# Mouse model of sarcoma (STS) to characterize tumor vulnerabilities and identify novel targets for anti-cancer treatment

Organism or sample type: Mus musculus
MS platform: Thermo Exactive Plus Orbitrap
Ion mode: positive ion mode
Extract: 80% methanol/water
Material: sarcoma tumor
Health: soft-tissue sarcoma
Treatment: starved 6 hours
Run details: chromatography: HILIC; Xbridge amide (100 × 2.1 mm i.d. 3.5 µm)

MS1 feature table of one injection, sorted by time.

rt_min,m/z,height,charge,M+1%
9.05,456.791,1.2e5,-,-
9.05,752.720,1.2e5,-,-
9.05,319.883,1.1e5,-,-
9.05,883.681,1.1e5,-,-
9.05,652.786,1.1e5,-,-
9.05,234.958,9.3e4,-,-
9.05,534.825,8.4e4,-,-
9.05,606.760,7.9e4,-,-
9.05,320.917,7.0e4,-,-
9.05,508.781,6.2e4,-,-
9.05,614.788,4.4e4,-,-
9.05,150.956,3.6e4,-,-
9.07,222.900,1.7e5,-,-
9.07,136.930,1.7e5,-,-
9.07,138.933,1.2e5,-,-
9.07,410.804,8.7e4,-,-
9.07,136.952,8.6e4,-,-
9.07,234.895,8.1e4,-,-
9.09,294.880,3.0e5,-,-
9.09,378.927,1.4e5,-,-
9.09,639.737,1.3e5,-,-
9.09,358.814,1.1e5,-,-
9.09,138.934,9.4e4,-,-
9.09,738.713,9.3e4,-,-
9.09,136.960,8.7e4,-,-
9.09,136.994,8.3e4,-,-
9.09,707.695,8.3e4,-,-
9.09,540.762,7.6e4,-,-
9.09,290.867,7.4e4,-,-
9.09,654.743,6.1e4,-,-
9.09,664.686,3.9e4,-,-
9.10,630.782,4.0e5,1,12
9.10,138.920,3.3e5,-,-
9.10,528.772,1.7e5,-,-
9.10,534.806,1.1e5,-,-
9.10,377.931,1.0e5,-,-
9.10,358.854,8.3e4,-,-
9.10,178.865,8.1e4,-,-
9.10,112.896,6.4e4,-,-
9.10,688.229,6.0e4,-,-
9.10,855.656,6.0e4,-,-
9.10,476.782,5.7e4,-,-
9.10,432.854,5.7e4,-,-
9.10,882.681,5.4e4,-,-
9.10,559.730,5.1e4,-,-
9.10,302.905,5.1e4,-,-
9.10,592.745,5.1e4,-,-
9.12,570.763,2.8e5,-,-
9.12,94.933,9.6e4,-,-
9.12,512.741,8.4e4,-,-
9.12,634.762,6.4e4,-,-
9.12,140.918,5.4e4,-,-
9.12,244.910,3.8e4,-,-
9.14,332.817,4.6e5,-,-
9.14,176.869,3.6e5,-,-
9.14,374.810,3.3e5,-,-
9.14,276.851,2.8e5,-,-
9.14,98.923,2.3e5,-,-
9.14,510.742,2.1e5,-,-
9.14,532.807,1.8e5,-,-
9.14,668.737,1.7e5,-,-
9.14,334.919,1.5e5,-,-
9.14,766.713,1.4e5,-,-
9.14,376.807,1.3e5,-,-
9.14,632.760,1.1e5,-,-
9.14,572.742,1.0e5,-,-
9.14,176.894,1.0e5,-,-
9.14,296.928,8.6e4,-,-
9.14,98.926,8.1e4,-,-
9.14,350.783,7.6e4,-,-
9.14,336.853,7.5e4,-,-
9.14,334.816,6.8e4,-,-
9.14,566.709,6.3e4,-,-
9.14,176.849,6.2e4,-,-
9.14,432.792,6.1e4,-,-
9.14,534.786,5.9e4,-,-
9.14,201.934,5.6e4,-,-
9.14,196.944,5.3e4,-,-
9.14,352.893,4.9e4,-,-
9.14,768.695,4.8e4,-,-
9.14,196.903,4.6e4,-,-
9.14,102.066,4.2e4,-,-
9.14,393.911,3.8e4,-,-
9.14,216.848,3.7e4,-,-
9.14,222.988,3.4e4,-,-
9.16,412.765,4.2e5,-,-
9.16,176.868,3.9e5,-,-
9.16,250.808,3.4e5,-,-
9.16,231.989,2.7e5,-,-
9.16,316.786,2.6e5,-,-
9.16,414.763,2.0e5,-,-
9.16,276.832,1.9e5,-,-
9.16,350.896,1.8e5,-,-
9.16,474.765,1.4e5,-,-
9.16,172.907,8.1e4,-,-
9.16,670.717,7.4e4,-,-
9.16,298.993,7.1e4,-,-
9.16,476.764,5.7e4,-,-
9.16,634.739,5.3e4,-,-
9.16,387.011,5.2e4,-,-
